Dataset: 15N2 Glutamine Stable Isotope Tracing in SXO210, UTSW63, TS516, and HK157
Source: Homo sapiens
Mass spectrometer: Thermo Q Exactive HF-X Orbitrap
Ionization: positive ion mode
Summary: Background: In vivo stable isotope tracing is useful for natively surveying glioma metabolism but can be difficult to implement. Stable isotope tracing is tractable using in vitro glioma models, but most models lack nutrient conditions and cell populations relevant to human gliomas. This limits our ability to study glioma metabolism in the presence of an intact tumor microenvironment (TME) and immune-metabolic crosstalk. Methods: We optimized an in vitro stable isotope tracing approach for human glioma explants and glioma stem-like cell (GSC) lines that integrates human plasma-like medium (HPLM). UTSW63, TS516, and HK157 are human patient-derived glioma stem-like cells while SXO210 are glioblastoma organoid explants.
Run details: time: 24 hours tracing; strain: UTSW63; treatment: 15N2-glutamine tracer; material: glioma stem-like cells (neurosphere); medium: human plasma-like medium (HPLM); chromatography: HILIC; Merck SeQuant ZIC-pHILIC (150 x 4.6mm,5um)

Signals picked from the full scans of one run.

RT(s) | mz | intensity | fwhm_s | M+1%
180 | 703.543 | 2.2e4 | 22 | -
180 | 729.587 | 2.0e4 | 26 | -
180 | 181.014 | 1.9e4 | 9 | -
181 | 134.081 | 2.3e5 | 13 | -
181 | 304.288 | 4.0e4 | 19 | -
181 | 197.967 | 3.7e4 | 35 | -
181 | 227.211 | 2.4e4 | 8 | -
181 | 198.184 | 2.0e4 | 15 | -
182 | 355.062 | 2.1e5 | 32 | 27
182 | 116.070 | 1.2e5 | 16 | -
182 | 134.059 | 3.8e4 | 19 | -
182 | 150.054 | 3.0e4 | 14 | -
182 | 212.103 | 3.0e4 | 28 | -
183 | 727.543 | 2.6e4 | 46 | -
184 | 368.062 | 3.6e4 | 56 | -
184 | 266.171 | 3.2e4 | 14 | -
184 | 155.081 | 2.5e4 | 19 | -
184 | 838.530 | 2.2e4 | 19 | -
184 | 523.244 | 2.1e4 | 9 | -
184 | 142.086 | 2.0e4 | 28 | -
185 | 225.051 | 1.7e5 | 129 | -
185 | 238.092 | 5.5e4 | 19 | -
185 | 304.399 | 2.6e4 | 7 | -
185 | 214.098 | 2.3e4 | 23 | -
185 | 194.004 | 2.1e4 | 18 | -
187 | 112.086 | 1.7e5 | 155 | -
187 | 289.946 | 9.0e4 | 114 | -
187 | 372.099 | 2.8e4 | 22 | -
187 | 770.601 | 2.1e4 | 40 | -
188 | 304.310 | 5.8e4 | 20 | -
188 | 258.278 | 2.8e4 | 35 | -
188 | 158.081 | 2.2e4 | 18 | -
188 | 247.033 | 2.2e4 | 82 | -
189 | 212.100 | 4.3e4 | 47 | -
189 | 76.075 | 2.5e4 | 12 | -
189 | 211.010 | 2.5e4 | 35 | -
189 | 272.293 | 2.0e4 | 20 | -
189 | 193.143 | 1.8e4 | 12 | -
190 | 94.065 | 3.2e4 | 46 | -
190 | 321.297 | 2.4e4 | 11 | -
190 | 274.976 | 2.3e4 | 22 | -
190 | 840.571 | 2.3e4 | 22 | -
190 | 751.543 | 2.1e4 | 50 | -
190 | 83.061 | 1.9e4 | 7 | -
191 | 385.089 | 3.6e4 | 90 | -
191 | 526.429 | 2.3e4 | 32 | -
191 | 296.100 | 2.1e4 | 34 | -
191 | 796.521 | 1.9e4 | 13 | -
192 | 700.525 | 1.9e4 | 6 | -
192 | 93.070 | 1.9e4 | 8 | -
194 | 153.063 | 2.0e5 | 62 | -
194 | 139.987 | 8.8e4 | 118 | -
194 | 98.096 | 3.6e4 | 49 | -
194 | 212.037 | 3.0e4 | 34 | -
194 | 167.986 | 1.9e4 | 12 | -
195 | 244.262 | 5.7e4 | 43 | -
195 | 263.095 | 4.3e4 | 25 | -
195 | 383.216 | 3.1e4 | 39 | -
195 | 202.216 | 2.7e4 | 41 | -
195 | 230.988 | 2.2e4 | 21 | -
195 | 731.575 | 2.2e4 | 28 | -
195 | 419.313 | 2.1e4 | 37 | -
195 | 100.039 | 2.0e4 | 9 | -
195 | 212.164 | 1.9e4 | 7 | -
196 | 251.991 | 4.3e4 | 56 | -
196 | 182.190 | 3.4e4 | 43 | -
196 | 97.064 | 2.6e4 | 45 | -
196 | 262.936 | 2.5e4 | 8 | -
196 | 798.597 | 2.4e4 | 33 | -
196 | 156.138 | 2.4e4 | 26 | -
196 | 756.586 | 2.4e4 | 46 | -
196 | 815.631 | 2.1e4 | 8 | -
196 | 227.194 | 2.0e4 | 16 | -
196 | 167.153 | 1.9e4 | 20 | -
196 | 162.076 | 1.9e4 | 9 | -
197 | 236.034 | 3.5e4 | 15 | -
197 | 212.088 | 2.5e4 | 25 | -
197 | 154.122 | 2.3e4 | 48 | -
197 | 198.951 | 2.2e4 | 57 | -
197 | 202.179 | 2.0e4 | 13 | -
197 | 250.177 | 2.0e4 | 25 | -
198 | 118.061 | 1.2e5 | 80 | -
198 | 208.169 | 8.7e4 | 81 | -
198 | 98.060 | 2.9e4 | 36 | -
198 | 115.050 | 2.3e4 | 11 | -
198 | 155.081 | 2.1e4 | 66 | -
198 | 781.589 | 2.1e4 | 21 | -
198 | 815.558 | 2.0e4 | 16 | -
199 | 198.079 | 1.6e5 | 19 | -
199 | 213.195 | 4.3e4 | 27 | -
199 | 575.500 | 2.4e4 | 28 | -
199 | 304.398 | 2.1e4 | 40 | -
199 | 149.059 | 2.0e4 | 45 | -
199 | 211.136 | 2.0e4 | 26 | -
199 | 251.184 | 1.9e4 | 13 | -
199 | 729.559 | 1.9e4 | 23 | -
201 | 252.048 | 2.7e4 | 41 | -
201 | 196.994 | 2.2e4 | 12 | -
202 | 304.310 | 3.7e4 | 14 | -
202 | 194.153 | 2.3e4 | 16 | -
202 | 275.970 | 2.1e4 | 9 | -
203 | 166.086 | 2.7e4 | 27 | -
203 | 160.096 | 2.5e4 | 25 | -
203 | 378.047 | 1.9e4 | 9 | -
204 | 213.097 | 1.9e5 | 137 | -
204 | 250.024 | 3.1e4 | 46 | -
204 | 99.080 | 3.1e4 | 29 | -
204 | 772.581 | 2.6e4 | 23 | -
204 | 816.570 | 2.4e4 | 30 | -
204 | 150.026 | 2.2e4 | 35 | -
204 | 657.578 | 2.2e4 | 19 | -
204 | 767.537 | 2.0e4 | 8 | -
204 | 158.117 | 1.9e4 | 11 | -
205 | 482.403 | 1.9e4 | 20 | -
205 | 274.976 | 1.9e4 | 16 | -
206 | 118.065 | 4.1e4 | 23 | -
206 | 116.107 | 3.0e4 | 32 | -
206 | 254.222 | 2.8e4 | 13 | -
206 | 173.078 | 2.5e4 | 93 | -
206 | 123.091 | 2.4e4 | 36 | -
206 | 76.075 | 2.2e4 | 14 | -
206 | 703.542 | 2.2e4 | 36 | -
206 | 241.935 | 2.1e4 | 46 | -
208 | 73.039 | 4.0e4 | 33 | -
208 | 227.211 | 2.0e4 | 16 | -
208 | 111.080 | 1.8e4 | 12 | -
208 | 141.082 | 1.8e4 | 98 | -
209 | 181.993 | 2.3e4 | 27 | -
210 | 284.988 | 3.7e4 | 39 | -
210 | 271.318 | 2.2e4 | 16 | -
210 | 170.117 | 2.0e4 | 6 | -
211 | 131.081 | 2.3e5 | 67 | -
211 | 113.115 | 4.4e4 | 28 | -
211 | 570.455 | 2.3e4 | 35 | -
211 | 144.065 | 2.2e4 | 73 | -
211 | 775.637 | 2.2e4 | 57 | -
211 | 214.098 | 2.2e4 | 16 | -
211 | 210.027 | 1.9e4 | 15 | -
212 | 771.569 | 2.8e4 | 14 | -
212 | 119.085 | 2.8e4 | 21 | -
212 | 123.080 | 2.4e4 | 12 | -
212 | 110.071 | 2.0e4 | 13 | -
213 | 207.158 | 3.5e4 | 28 | -
213 | 198.185 | 2.4e4 | 34 | -
213 | 194.084 | 2.3e4 | 25 | -
213 | 223.080 | 1.9e4 | 13 | -
213 | 194.004 | 1.9e4 | 7 | -
215 | 214.035 | 7.0e4 | 71 | -
215 | 237.115 | 1.9e4 | 12 | -
216 | 212.101 | 3.7e4 | 27 | -
216 | 319.135 | 2.8e4 | 19 | -
216 | 192.138 | 2.7e4 | 30 | -
216 | 214.925 | 1.9e4 | 25 | -
217 | 239.148 | 3.2e4 | 68 | -
217 | 172.975 | 3.0e4 | 26 | -
217 | 118.068 | 2.7e4 | 9 | -
217 | 237.195 | 2.4e4 | 29 | -
217 | 239.138 | 2.2e4 | 21 | -
217 | 156.076 | 1.8e4 | 47 | -
218 | 164.091 | 1.5e5 | 15 | -
218 | 405.198 | 2.7e4 | 16 | -
219 | 146.081 | 6.3e4 | 15 | -
219 | 213.941 | 2.3e4 | 97 | -
219 | 275.276 | 2.1e4 | 18 | -
219 | 314.145 | 2.1e4 | 21 | -
220 | 421.171 | 2.6e4 | 55 | -
220 | 275.141 | 2.2e4 | 36 | -
220 | 813.616 | 2.2e4 | 21 | -
220 | 211.010 | 2.0e4 | 9 | -
220 | 227.182 | 2.0e4 | 13 | -
220 | 179.063 | 1.9e4 | 13 | -
222 | 344.226 | 2.3e4 | 27 | -
222 | 227.211 | 1.9e4 | 7 | -
223 | 628.380 | 2.1e4 | 16 | -
223 | 180.981 | 1.8e4 | 7 | -
224 | 252.108 | 6.7e4 | 19 | -
224 | 194.153 | 2.5e4 | 32 | -
224 | 113.059 | 2.5e4 | 32 | -
224 | 780.549 | 2.5e4 | 42 | -
224 | 523.243 | 2.3e4 | 32 | -
225 | 117.065 | 2.6e4 | 27 | -
225 | 215.125 | 2.1e4 | 28 | -
226 | 217.106 | 5.2e4 | 9 | -
226 | 271.318 | 2.4e4 | 18 | -
226 | 282.145 | 2.1e4 | 22 | -
228 | 173.080 | 3.1e4 | 9 | -
228 | 197.872 | 2.5e4 | 19 | -
228 | 322.076 | 2.1e4 | 58 | -
229 | 257.098 | 8.9e4 | 8 | -
229 | 273.072 | 4.2e4 | 9 | -
229 | 184.132 | 3.4e4 | 11 | -
229 | 224.125 | 2.5e4 | 9 | -
229 | 156.138 | 2.5e4 | 15 | -
229 | 202.143 | 2.0e4 | 14 | -
233 | 169.037 | 5.4e4 | 85 | -
233 | 210.027 | 1.9e4 | 36 | -
235 | 230.988 | 2.2e4 | 34 | -
236 | 224.907 | 7.0e4 | 83 | -
236 | 245.112 | 4.7e4 | 20 | -
236 | 126.055 | 2.2e4 | 25 | -
236 | 209.988 | 2.2e4 | 76 | -
236 | 562.340 | 2.0e4 | 14 | -
236 | 115.050 | 1.9e4 | 14 | -
238 | 540.326 | 2.2e4 | 8 | -
238 | 432.084 | 1.9e4 | 13 | -
239 | 273.972 | 1.8e5 | 152 | 13
239 | 116.143 | 6.0e4 | 96 | -
239 | 167.154 | 2.7e4 | 31 | -
239 | 198.951 | 1.9e4 | 13 | -
239 | 123.091 | 1.8e4 | 15 | -
240 | 118.064 | 2.5e4 | 5 | -
242 | 278.837 | 1.8e4 | 19 | -
243 | 266.171 | 4.3e4 | 35 | -
244 | 97.076 | 7.1e4 | 42 | -
244 | 167.078 | 4.6e4 | 56 | -
244 | 226.903 | 2.7e4 | 52 | -
244 | 118.064 | 2.6e4 | 7 | -
244 | 246.242 | 2.3e4 | 68 | -
244 | 138.091 | 1.8e4 | 18 | -
245 | 150.026 | 2.1e4 | 41 | -
245 | 181.899 | 1.9e4 | 19 | -
245 | 603.356 | 1.8e4 | 11 | -
246 | 100.112 | 6.8e4 | 27 | -
246 | 187.126 | 5.1e4 | 63 | -
246 | 202.179 | 2.5e4 | 33 | -
246 | 128.081 | 2.0e4 | 24 | -
248 | 224.839 | 4.1e4 | 12 | -
248 | 159.112 | 2.3e4 | 39 | -
248 | 127.086 | 1.8e4 | 32 | -
249 | 174.112 | 3.6e4 | 12 | -
249 | 169.133 | 3.6e4 | 25 | -
249 | 200.237 | 2.9e4 | 48 | -
249 | 193.133 | 2.8e4 | 20 | -
249 | 442.337 | 1.8e4 | 15 | -
250 | 98.918 | 6.2e4 | 120 | -
250 | 148.096 | 6.2e4 | 9 | -
250 | 74.060 | 5.4e4 | 61 | -
250 | 258.278 | 2.7e4 | 28 | -
251 | 226.190 | 1.2e5 | 114 | 18
251 | 116.027 | 2.4e4 | 31 | -
251 | 121.101 | 2.1e4 | 19 | -
251 | 387.135 | 2.0e4 | 47 | -
252 | 788.540 | 2.0e4 | 45 | -
253 | 212.100 | 3.4e4 | 29 | -
255 | 164.091 | 5.6e4 | 12 | -
255 | 252.048 | 2.6e4 | 28 | -
256 | 248.034 | 3.7e4 | 21 | -
256 | 816.570 | 1.9e4 | 33 | -
257 | 365.205 | 3.0e4 | 41 | -
257 | 212.100 | 3.0e4 | 42 | -
257 | 129.102 | 2.4e4 | 100 | -
257 | 184.073 | 1.9e4 | 28 | -
257 | 75.058 | 1.8e4 | 21 | -
259 | 251.053 | 4.3e4 | 53 | -
260 | 239.174 | 3.2e4 | 16 | -
260 | 274.200 | 1.9e4 | 20 | -
262 | 103.930 | 2.2e4 | 20 | -
263 | 212.100 | 3.7e4 | 28 | -
264 | 114.892 | 5.3e4 | 78 | -
264 | 117.065 | 2.0e4 | 14 | -
266 | 172.115 | 4.6e4 | 18 | -
266 | 129.065 | 2.1e4 | 54 | -
266 | 377.144 | 2.0e4 | 15 | -
266 | 296.101 | 2.0e4 | 40 | -
266 | 128.081 | 2.0e4 | 39 | -
268 | 137.058 | 5.7e4 | 9 | -
268 | 277.190 | 2.3e4 | 31 | -
269 | 262.863 | 4.1e4 | 54 | -
269 | 270.953 | 2.4e4 | 15 | -
269 | 115.086 | 2.3e4 | 22 | -
269 | 212.152 | 1.9e4 | 62 | -
270 | 137.059 | 2.0e4 | 7 | -
271 | 150.112 | 2.1e5 | 22 | -
271 | 245.094 | 2.0e4 | 6 | -
271 | 373.096 | 2.0e4 | 21 | -
273 | 650.392 | 2.4e4 | 21 | -
273 | 518.898 | 2.3e4 | 51 | -
273 | 223.080 | 2.1e4 | 49 | -
273 | 152.070 | 1.9e4 | 15 | -
273 | 75.043 | 1.8e4 | 9 | -
275 | 96.921 | 1.9e5 | 190 | -
275 | 226.083 | 1.6e5 | 8 | -
275 | 131.016 | 5.0e4 | 7 | -
275 | 176.037 | 3.9e4 | 6 | -
275 | 125.096 | 3.4e4 | 7 | -
275 | 118.065 | 3.0e4 | 23 | -
275 | 85.028 | 3.0e4 | 12 | -
275 | 180.101 | 2.1e4 | 59 | -
276 | 188.127 | 1.4e5 | 8 | -
276 | 85.010 | 8.8e4 | 7 | -
276 | 107.085 | 5.8e4 | 7 | -
276 | 208.933 | 4.3e4 | 18 | -
276 | 102.037 | 4.1e4 | 7 | -
276 | 202.216 | 2.7e4 | 34 | -
276 | 364.879 | 2.5e4 | 39 | -
277 | 142.122 | 1.3e5 | 8 | -
277 | 124.112 | 5.7e4 | 9 | -
277 | 186.221 | 4.3e4 | 40 | -
277 | 248.065 | 3.5e4 | 6 | -
278 | 153.090 | 3.6e4 | 11 | -
278 | 275.109 | 2.9e4 | 9 | -
278 | 236.072 | 2.8e4 | 16 | -
278 | 158.030 | 2.4e4 | 8 | -
279 | 132.065 | 5.6e4 | 22 | -
279 | 126.055 | 2.9e4 | 48 | -
279 | 181.899 | 2.7e4 | 8 | -
279 | 154.020 | 2.7e4 | 6 | -
279 | 158.173 | 2.6e4 | 28 | -
279 | 131.117 | 2.0e4 | 13 | -
279 | 254.222 | 2.0e4 | 75 | -
279 | 213.178 | 2.0e4 | 20 | -
279 | 253.127 | 2.0e4 | 11 | -
280 | 115.063 | 1.3e5 | 8 | -
280 | 190.107 | 3.8e4 | 20 | -
280 | 212.037 | 2.4e4 | 63 | -
280 | 140.068 | 2.0e4 | 23 | -
280 | 156.113 | 1.8e4 | 25 | -
282 | 186.123 | 1.2e5 | 59 | -
282 | 172.119 | 5.2e4 | 9 | -
282 | 205.063 | 4.0e4 | 7 | -
282 | 184.073 | 2.2e4 | 19 | -
282 | 300.859 | 2.2e4 | 40 | -
282 | 664.454 | 1.9e4 | 13 | -
282 | 650.894 | 1.9e4 | 40 | -
282 | 179.125 | 1.9e4 | 16 | -
283 | 114.044 | 2.0e5 | 6 | -
283 | 114.073 | 8.1e4 | 11 | -
283 | 224.836 | 5.9e4 | 9 | -
283 | 164.091 | 3.3e4 | 20 | -
283 | 114.062 | 3.3e4 | 12 | -
283 | 153.138 | 3.3e4 | 15 | -
283 | 114.055 | 3.1e4 | 33 | -
283 | 172.975 | 3.0e4 | 23 | -
283 | 162.075 | 2.9e4 | 33 | -
283 | 212.152 | 2.1e4 | 52 | -
283 | 584.353 | 2.1e4 | 23 | -
284 | 252.048 | 3.7e4 | 31 | -
284 | 100.039 | 3.6e4 | 19 | -
284 | 206.066 | 3.3e4 | 14 | -
284 | 178.035 | 2.5e4 | 15 | -
284 | 136.112 | 2.3e4 | 23 | -
285 | 121.039 | 2.1e5 | 7 | -
285 | 212.175 | 1.1e5 | 53 | -
285 | 269.017 | 1.0e5 | 55 | -
285 | 606.367 | 3.5e4 | 12 | -
285 | 98.060 | 3.4e4 | 35 | -
285 | 90.074 | 3.3e4 | 21 | -
285 | 465.204 | 2.9e4 | 7 | -
285 | 672.405 | 2.7e4 | 68 | 70
285 | 222.133 | 2.2e4 | 8 | -
285 | 209.068 | 2.2e4 | 47 | -
285 | 93.044 | 2.1e4 | 6 | -
285 | 232.065 | 2.0e4 | 14 | -
286 | 266.079 | 2.3e5 | 8 | 8
286 | 178.122 | 1.5e5 | 62 | -
286 | 253.043 | 8.5e4 | 80 | -
286 | 235.079 | 3.8e4 | 41 | -
286 | 162.058 | 3.7e4 | 7 | -
286 | 367.030 | 3.6e4 | 7 | -
286 | 144.065 | 3.2e4 | 51 | -
286 | 230.916 | 2.6e4 | 33 | -
286 | 270.953 | 2.6e4 | 14 | -
286 | 116.027 | 2.4e4 | 28 | -
287 | 140.037 | 2.4e5 | 8 | -
287 | 280.168 | 9.9e4 | 8 | -
287 | 298.026 | 8.6e4 | 8 | -
287 | 224.838 | 5.2e4 | 32 | -
287 | 162.075 | 3.9e4 | 12 | -
287 | 455.183 | 3.7e4 | 6 | -
287 | 383.004 | 2.8e4 | 7 | -
287 | 345.048 | 2.7e4 | 6 | -
287 | 160.096 | 2.4e4 | 72 | -
287 | 98.071 | 1.9e4 | 15 | -
289 | 185.164 | 1.1e5 | 32 | -
289 | 232.060 | 2.9e4 | 38 | -
289 | 110.060 | 2.1e4 | 48 | -
291 | 85.039 | 3.5e4 | 23 | -
291 | 268.131 | 2.5e4 | 31 | -
292 | 341.016 | 2.7e4 | 23 | -
292 | 275.074 | 2.5e4 | 8 | -
292 | 308.008 | 2.1e4 | 7 | -
292 | 256.263 | 1.9e4 | 16 | -
293 | 74.097 | 9.0e4 | 48 | -
293 | 252.048 | 4.2e4 | 14 | -
295 | 172.115 | 4.7e4 | 28 | -
295 | 442.856 | 2.0e4 | 21 | -
295 | 246.242 | 1.9e4 | 29 | -
295 | 212.038 | 1.9e4 | 7 | -
297 | 130.186 | 2.4e4 | 21 | -
297 | 336.846 | 2.3e4 | 35 | -
298 | 338.883 | 5.7e4 | 32 | -
298 | 319.053 | 2.5e4 | 26 | -
298 | 311.133 | 2.3e4 | 13 | -
299 | 132.101 | 1.4e5 | 11 | -
299 | 130.131 | 2.6e4 | 22 | -
299 | 254.222 | 2.0e4 | 24 | -
299 | 196.983 | 1.9e4 | 6 | -
300 | 159.027 | 2.4e5 | 7 | -
300 | 175.001 | 1.5e5 | 8 | -
300 | 100.021 | 4.9e4 | 6 | -
